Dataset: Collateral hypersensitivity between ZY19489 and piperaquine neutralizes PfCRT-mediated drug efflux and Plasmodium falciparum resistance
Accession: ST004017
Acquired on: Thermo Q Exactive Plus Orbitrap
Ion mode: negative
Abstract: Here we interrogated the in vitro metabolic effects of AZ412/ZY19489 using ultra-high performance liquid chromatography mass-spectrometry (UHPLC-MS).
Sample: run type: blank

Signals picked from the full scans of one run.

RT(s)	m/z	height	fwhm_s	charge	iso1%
1164	438.359	5.7e4	6	-	-
1165	372.251	4.8e5	6	1	19
1165	345.196	1.2e5	6	-	-
1165	321.255	1.0e5	8	-	-
1165	467.349	9.5e4	20	-	-
1165	473.396	8.2e4	11	-	-
1165	414.287	7.8e4	7	-	-
1165	427.318	6.1e4	13	-	-
1165	281.249	6.0e4	6	-	-
1165	324.291	5.7e4	6	-	-
1165	313.250	4.0e5	5	1	22
1165	423.323	3.9e5	9	1	28
1165	373.312	2.8e5	7	-	-
1165	394.294	2.0e5	7	-	-
1165	622.517	2.0e5	5	-	-
1165	413.339	1.8e5	10	-	-
1165	255.172	1.4e5	6	-	-
1165	337.214	1.4e5	61	-	-
1165	645.461	1.0e5	4	-	-
1165	364.261	9.9e4	4	-	-
1165	360.259	8.8e4	7	-	-
1165	285.171	7.1e4	13	-	-
1165	336.255	6.1e4	4	-	-
1165	361.250	5.7e4	6	-	-
1165	436.355	5.6e4	2	-	-
1166	418.316	4.1e5	7	1	20
1166	349.227	1.9e5	5	-	-
1166	400.282	1.1e5	7	-	-
1166	279.160	8.4e4	12	-	-
1166	371.219	8.2e4	11	-	-
1166	447.287	7.1e4	14	-	-
1166	351.224	6.8e4	2	-	-
1166	408.279	6.7e4	3	-	-
1166	298.166	6.2e4	5	-	-
1166	702.519	4.2e5	4	1	46
1166	311.234	2.7e5	28	-	-
1166	455.386	1.3e5	17	-	-
1166	661.565	1.2e5	3	-	-
1166	482.282	1.1e5	4	-	-
1166	310.239	9.6e4	11	-	-
1166	481.285	9.2e4	3	-	-
1166	414.275	8.3e4	3	-	-
1166	334.186	7.4e4	3	-	-
1166	461.182	6.9e4	5	-	-
1166	349.264	6.7e4	2	-	-
1166	331.240	6.5e4	3	-	-
1166	347.211	5.8e4	8	-	-
1166	328.233	5.7e4	3	-	-
1167	411.262	4.5e5	5	-	-
1167	459.270	3.7e5	5	-	-
1167	315.265	3.1e5	6	1	19
1167	428.313	3.1e5	12	1	21
1167	697.540	3.0e5	4	1	47
1167	373.263	2.7e5	5	1	21
1167	659.476	2.4e5	4	1	38
1167	458.273	1.8e5	5	-	-
1167	426.323	1.6e5	6	-	-
1167	575.418	1.3e5	5	-	-
1167	337.287	1.3e5	6	-	-
1167	319.216	9.7e4	9	-	-
1167	251.129	9.1e4	5	-	-
1167	423.360	9.0e4	5	-	-
1167	435.250	8.6e4	25	-	-
1167	456.287	8.1e4	3	-	-
1167	313.166	7.7e4	6	-	-
1167	388.214	6.0e4	6	-	-
1167	345.219	5.9e4	14	-	-
1168	277.145	1.9e5	9	-	-
1168	332.271	1.8e5	5	-	-
1168	448.326	1.8e5	7	-	-
1168	265.145	6.7e4	4	-	-
1168	312.282	5.7e4	5	-	-
1168	636.460	2.6e5	4	1	31
1168	268.228	1.9e5	5	-	-
1168	559.376	1.3e5	3	-	-
1168	401.266	1.1e5	21	-	-
1168	539.407	8.3e4	3	-	-
1168	625.517	8.1e4	3	-	-
1168	631.481	7.9e4	3	-	-
1168	435.323	7.6e4	4	-	-
1168	438.250	7.4e4	26	-	-
1168	581.418	5.9e4	5	-	-
1168	424.307	5.5e4	3	-	-
1169	595.506	3.0e5	5	1	39
1169	509.360	2.5e5	6	1	28
1169	346.239	2.3e5	9	1	26
1169	623.440	2.0e5	3	1	32
1169	322.275	1.6e5	6	-	-
1169	404.245	1.4e5	14	-	-
1169	580.397	1.2e5	3	-	-
1169	593.418	1.1e5	5	-	-
1169	467.229	9.7e4	3	-	-
1169	345.203	9.5e4	4	-	-
1169	447.330	8.3e4	6	-	-
1169	580.434	8.3e4	7	-	-
1169	329.198	8.1e4	7	-	-
1169	481.365	8.1e4	15	-	-
1169	365.209	7.7e4	54	-	-
1169	566.381	7.1e4	2	-	-
1169	593.491	7.1e4	3	-	-
